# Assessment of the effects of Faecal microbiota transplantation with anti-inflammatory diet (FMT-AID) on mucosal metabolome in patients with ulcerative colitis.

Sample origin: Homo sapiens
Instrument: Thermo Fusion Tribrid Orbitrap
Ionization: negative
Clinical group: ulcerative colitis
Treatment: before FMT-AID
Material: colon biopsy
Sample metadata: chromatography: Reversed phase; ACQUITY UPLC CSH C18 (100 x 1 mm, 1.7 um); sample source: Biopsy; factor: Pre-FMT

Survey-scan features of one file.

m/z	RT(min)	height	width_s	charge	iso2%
214.8840	1.49	1.3e4	20	-	-
359.8796	1.49	1.2e4	25	-	-
542.0102	1.49	1.2e4	7	-	-
146.9830	1.52	1.1e5	12	-	-
328.0587	1.52	1.1e5	21	1	-
444.0330	1.52	1.1e5	12	1	-
404.0445	1.52	5.2e4	16	-	-
89.0153	1.52	4.8e4	32	-	-
148.9800	1.52	4.0e4	11	-	-
223.9181	1.52	3.8e4	27	-	-
338.0667	1.52	3.2e4	18	-	-
406.0023	1.52	2.6e4	11	-	-
89.0339	1.52	2.5e4	16	-	-
211.8940	1.52	2.1e4	21	-	-
506.1218	1.52	1.9e4	14	-	-
114.0196	1.52	1.6e4	32	-	-
251.8631	1.52	1.5e4	21	-	-
159.8600	1.52	1.4e4	43	-	-
430.9416	1.52	1.3e4	18	-	-
287.0524	1.52	1.2e4	39	-	-
96.9718	1.52	1.1e4	7	-	-
225.9152	1.52	1.1e4	7	-	-
239.7605	1.52	1.1e4	12	-	-
380.0037	1.52	1.0e4	16	-	-
333.0943	1.55	5.4e4	9	-	-
157.0118	1.55	3.5e4	9	-	-
316.9812	1.55	3.3e4	35	-	-
218.9824	1.55	3.0e4	9	-	-
127.8702	1.55	3.0e4	53	-	-
195.8056	1.55	2.2e4	21	-	-
364.0355	1.55	1.8e4	23	-	-
233.9470	1.55	1.7e4	9	-	-
231.9996	1.55	1.7e4	34	-	-
466.0148	1.55	1.4e4	11	-	-
653.1406	1.55	1.4e4	16	-	-
390.0290	1.55	1.2e4	16	-	-
286.9707	1.55	1.2e4	18	-	-
410.0405	1.55	1.0e4	14	-	-
214.8928	1.55	9.6e3	7	-	-
354.0616	1.55	9.2e3	18	-	-
198.9247	1.55	8.8e3	14	-	-
241.7581	1.58	1.6e4	35	-	-
187.8737	1.58	1.3e4	20	-	-
243.7554	1.58	1.1e4	12	-	-
226.9277	1.58	1.1e4	21	-	-
199.0013	1.61	3.5e4	74	-	-
195.8060	1.61	2.9e4	20	-	-
199.7995	1.61	1.9e4	32	-	-
347.0532	1.61	1.7e4	20	-	-
613.1406	1.61	1.7e4	39	-	-
160.0663	1.61	8.4e3	12	-	-
138.9332	1.64	5.3e4	20	-	-
428.0382	1.64	2.8e4	16	-	-
195.7812	1.64	2.2e4	35	-	-
406.0117	1.64	1.9e4	21	-	-
140.9303	1.64	1.6e4	39	-	-
294.0292	1.64	1.6e4	59	-	-
199.7741	1.64	1.2e4	32	-	-
148.9621	1.64	1.2e4	11	-	-
112.0403	1.64	8.0e3	23	-	-
102.9567	1.67	9.8e4	34	-	-
360.9984	1.67	5.8e4	12	-	-
590.1260	1.67	4.1e4	11	-	-
355.0551	1.67	4.0e4	11	-	-
443.1076	1.67	3.1e4	12	-	-
405.9012	1.67	2.4e4	12	-	-
301.0211	1.67	2.1e4	11	-	-
166.9750	1.67	2.0e4	163	-	-
256.9966	1.67	1.9e4	30	-	-
280.0365	1.67	1.7e4	14	-	-
503.0924	1.67	1.4e4	12	-	-
405.0109	1.67	1.2e4	14	-	-
199.8736	1.67	1.2e4	36	-	-
336.9979	1.67	1.1e4	9	-	-
387.9850	1.67	1.1e4	7	-	-
445.9815	1.67	1.0e4	20	-	-
200.9038	1.67	1.0e4	16	-	-
567.0990	1.67	1.0e4	7	-	-
358.0080	1.67	8.6e3	9	-	-
180.8596	1.67	7.5e3	18	-	-
172.8712	1.67	7.3e3	16	-	-
611.1455	1.70	7.3e4	18	1	-
404.0148	1.70	6.2e4	23	-	-
367.9274	1.70	4.1e4	12	-	-
411.0909	1.70	4.0e4	9	-	-
224.9799	1.70	3.8e4	11	-	-
197.8124	1.70	3.1e4	28	-	-
403.9041	1.70	3.1e4	11	-	-
369.9244	1.70	2.6e4	11	-	-
335.0498	1.70	2.6e4	7	-	-
195.8155	1.70	2.6e4	23	-	-
91.0131	1.70	2.3e4	27	-	-
266.9466	1.70	2.2e4	12	-	-
179.8421	1.70	2.2e4	20	-	-
279.0480	1.70	2.1e4	9	-	-
195.8424	1.70	1.9e4	20	-	-
168.9439	1.70	1.8e4	20	-	-
377.9562	1.70	1.6e4	14	-	-
264.9887	1.70	1.6e4	12	-	-
444.0236	1.70	1.5e4	21	-	-
